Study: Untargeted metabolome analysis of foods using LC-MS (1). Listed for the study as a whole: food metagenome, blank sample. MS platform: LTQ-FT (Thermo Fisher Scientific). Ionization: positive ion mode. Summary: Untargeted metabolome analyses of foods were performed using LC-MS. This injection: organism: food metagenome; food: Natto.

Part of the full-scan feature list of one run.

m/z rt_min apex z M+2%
451.200 39.45 7.5e5 - -
1222.590 39.45 6.3e5 - -
679.443 39.45 5.6e5 - -
459.286 39.45 5.4e5 - -
523.260 39.45 4.0e5 - -
395.711 39.45 3.9e5 - -
979.548 39.45 2.1e5 - -
490.758 39.52 6.4e5 - -
565.783 39.52 5.3e5 - -
472.314 39.52 4.5e5 - -
747.082 39.52 3.2e5 - -
1214.633 39.57 7.3e5 1 -
556.330 39.57 5.7e5 - -
962.239 39.57 4.3e5 - -
1208.505 39.57 3.7e5 - -
562.069 39.57 3.4e5 - -
631.321 39.57 2.1e5 - -
417.273 39.57 1.9e5 - -
512.308 39.63 1.2e6 1 -
444.727 39.63 1.0e6 - -
555.351 39.63 9.6e5 - -
607.820 39.63 6.1e5 2 -
540.246 39.63 4.0e5 - -
660.356 39.63 3.5e5 - -
1223.583 39.63 3.3e5 - -
408.212 39.63 3.0e5 - -
561.195 39.63 2.9e5 - -
759.855 39.63 2.3e5 2 -
482.101 39.63 1.9e5 - -
580.189 39.63 1.7e5 - -
626.289 39.63 1.5e5 - -
1127.540 39.70 5.4e5 1 32
771.886 39.70 3.0e5 2 -
916.485 39.70 1.8e5 - -
918.443 39.70 1.8e5 - -
1063.523 39.77 1.1e6 1 -
783.330 39.77 9.7e5 - -
1027.396 39.77 7.0e5 - -
775.420 39.77 5.6e5 1 -
573.219 39.77 5.5e5 - -
